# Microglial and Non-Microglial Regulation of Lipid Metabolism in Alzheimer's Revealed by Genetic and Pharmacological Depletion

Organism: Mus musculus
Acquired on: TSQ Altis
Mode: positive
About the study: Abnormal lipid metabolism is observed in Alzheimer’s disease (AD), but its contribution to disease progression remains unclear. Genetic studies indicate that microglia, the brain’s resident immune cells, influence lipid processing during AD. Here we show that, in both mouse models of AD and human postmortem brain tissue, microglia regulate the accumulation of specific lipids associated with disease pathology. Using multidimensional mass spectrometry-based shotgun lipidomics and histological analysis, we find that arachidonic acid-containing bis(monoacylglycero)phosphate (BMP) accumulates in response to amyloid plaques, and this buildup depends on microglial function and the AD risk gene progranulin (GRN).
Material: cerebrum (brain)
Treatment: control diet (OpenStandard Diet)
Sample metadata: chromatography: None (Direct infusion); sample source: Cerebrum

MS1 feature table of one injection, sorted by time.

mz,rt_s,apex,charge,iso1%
947.6,67,2.4e5,-,-
891.5,67,2.1e5,-,-
995.0,67,2.0e5,1,98
628.5,67,2.0e5,-,-
894.2,67,1.8e5,-,-
606.0,67,1.8e5,-,-
633.8,67,1.8e5,-,-
643.3,67,1.6e5,-,-
611.0,67,1.4e5,-,-
745.2,67,2.4e5,-,-
998.5,67,2.0e5,-,-
618.9,67,1.9e5,-,-
869.0,67,1.6e5,-,-
907.5,67,1.3e5,-,-
923.8,68,2.4e5,-,-
906.9,68,2.3e5,-,-
917.1,68,2.1e5,-,-
965.2,68,2.1e5,-,-
982.1,68,2.0e5,-,-
619.8,68,1.6e5,-,-
890.9,68,1.6e5,-,-
602.1,68,1.5e5,-,-
643.0,68,1.5e5,-,-
634.7,68,1.5e5,-,-
608.5,68,1.3e5,-,-
861.9,69,2.4e5,-,-
942.9,69,2.4e5,-,-
936.8,69,2.1e5,-,-
882.3,70,2.6e5,1,74
720.8,70,2.5e5,-,-
713.0,70,2.5e5,-,-
921.7,70,2.2e5,-,-
605.6,70,2.2e5,-,-
988.2,70,2.1e5,-,-
894.5,70,2.1e5,-,-
967.3,70,2.0e5,-,-
875.0,70,1.7e5,-,-
660.7,70,1.7e5,-,-
658.4,70,1.5e5,-,-
691.4,71,2.7e5,-,-
887.6,71,2.1e5,-,-
905.8,71,2.0e5,-,-
923.3,71,1.9e5,-,-
991.2,71,1.9e5,-,-
874.0,71,1.9e5,-,-
962.0,71,1.8e5,-,-
909.8,71,1.7e5,-,-
618.6,71,1.6e5,-,-
685.1,71,1.5e5,-,-
884.5,71,2.9e5,-,-
631.2,71,2.7e5,-,-
966.1,71,2.0e5,-,-
872.2,71,1.7e5,-,-
915.2,72,2.9e5,-,-
931.8,72,2.3e5,-,-
879.1,72,2.2e5,-,-
690.7,72,1.9e5,-,-
989.8,72,1.9e5,-,-
943.4,73,2.6e5,-,-
894.9,73,2.5e5,-,-
837.9,73,2.3e5,-,-
686.7,73,2.1e5,-,-
962.9,73,2.1e5,-,-
902.3,73,2.0e5,-,-
956.6,73,2.0e5,-,-
977.8,73,1.8e5,-,-
984.3,73,1.7e5,-,-
891.9,73,1.7e5,-,-
677.9,73,1.6e5,-,-
665.8,73,1.3e5,-,-
945.6,74,3.2e5,-,-
897.1,74,2.6e5,-,-
932.8,74,2.4e5,-,-
969.5,74,2.4e5,-,-
950.3,74,2.2e5,1,93
938.7,74,2.2e5,1,94
609.3,74,2.2e5,-,-
633.2,74,2.1e5,-,-
977.4,74,1.9e5,-,-
606.9,74,1.5e5,-,-
649.0,74,1.5e5,-,-
616.1,74,1.5e5,-,-
666.6,74,1.5e5,-,-
642.6,74,1.2e5,-,-
997.2,75,2.3e5,1,75
982.6,75,2.1e5,1,96
990.8,75,2.0e5,-,-
951.1,75,1.8e5,-,-
887.1,75,1.7e5,-,-
859.0,75,1.6e5,-,-
662.0,75,1.6e5,-,-
613.5,75,1.5e5,-,-
624.9,75,1.5e5,-,-
663.0,75,1.4e5,-,-
826.4,75,4.3e5,-,-
922.9,75,2.2e5,-,-
868.0,75,2.2e5,-,-
691.7,75,2.0e5,-,-
953.8,75,1.9e5,-,-
925.3,75,1.9e5,-,-
876.7,76,2.7e5,-,-
600.9,76,2.4e5,-,-
929.8,76,2.3e5,-,-
944.3,76,2.2e5,-,-
952.3,76,2.0e5,-,-
907.3,76,1.9e5,-,-
719.9,76,1.9e5,-,-
702.1,76,1.7e5,-,-
611.9,76,1.2e5,-,-
829.8,77,3.3e5,-,-
719.5,77,2.5e5,-,-
659.4,77,1.9e5,-,-
954.3,77,1.5e5,-,-
665.5,77,1.4e5,-,-
707.8,78,2.7e5,-,-
888.6,78,2.4e5,-,-
936.2,78,2.2e5,-,-
965.7,78,2.1e5,-,-
918.3,78,2.0e5,-,-
975.8,78,2.0e5,-,-
990.4,78,1.9e5,-,-
935.2,78,1.8e5,-,-
633.0,78,1.8e5,-,-
822.5,79,6.0e5,-,-
872.3,79,2.2e5,-,-
941.8,79,2.1e5,-,-
920.3,79,2.0e5,-,-
988.4,79,2.0e5,-,-
618.9,79,1.9e5,-,-
948.2,79,1.8e5,-,-
610.5,79,1.2e5,-,-
923.7,79,2.2e5,-,-
956.2,79,1.9e5,-,-
658.7,79,1.6e5,-,-
719.1,80,2.3e5,-,-
970.6,80,2.3e5,-,-
892.3,80,2.2e5,-,-
996.6,80,2.2e5,-,-
661.2,80,1.9e5,-,-
634.0,80,1.4e5,-,-
885.3,81,3.0e5,-,-
718.2,81,2.6e5,-,-
890.0,81,2.1e5,-,-
712.8,81,1.9e5,-,-
715.2,81,1.7e5,-,-
618.3,81,1.6e5,-,-
907.7,82,2.3e5,-,-
983.9,82,2.2e5,-,-
996.0,82,1.9e5,-,-
615.7,82,1.7e5,-,-
874.2,83,2.0e5,-,-
905.0,83,1.9e5,-,-
926.6,83,1.5e5,-,-
883.6,83,2.5e5,-,-
990.7,83,2.4e5,-,-
973.4,83,2.0e5,-,-
960.1,83,2.0e5,-,-
938.1,83,2.0e5,-,-
648.0,83,1.7e5,-,-
663.0,83,1.6e5,-,-
635.7,84,1.4e5,-,-
779.0,85,6.8e5,-,-
704.3,85,3.8e5,-,-
866.0,85,2.1e5,-,-
629.2,85,2.0e5,-,-
603.8,85,1.8e5,-,-
865.5,86,3.2e5,-,-
716.2,86,2.3e5,-,-
878.2,86,1.7e5,-,-
897.2,86,1.6e5,-,-
827.0,87,3.1e5,-,-
729.6,87,2.7e5,-,-
934.5,87,2.3e5,-,-
997.2,87,1.7e5,-,-
996.4,87,1.4e5,-,-
731.0,87,4.6e5,-,-
876.5,87,3.0e5,1,80
601.0,87,2.4e5,-,-
667.2,87,2.3e5,-,-
957.1,87,2.1e5,-,-
992.7,87,2.0e5,-,-
881.0,87,1.9e5,-,-
978.7,87,1.9e5,-,-
611.4,87,1.8e5,-,-
828.6,88,5.4e5,-,-
631.9,88,2.6e5,-,-
997.8,88,2.4e5,-,-
954.7,88,2.3e5,-,-
890.8,88,2.2e5,-,-
917.0,88,2.2e5,1,91
689.9,88,2.1e5,-,-
918.8,88,2.0e5,-,-
721.8,88,1.5e5,-,-
671.0,88,1.4e5,-,-
895.0,89,2.6e5,-,-
669.1,89,2.5e5,-,-
618.9,89,2.1e5,-,-
968.5,89,2.1e5,-,-
908.0,89,2.0e5,-,-
979.2,89,1.8e5,-,-
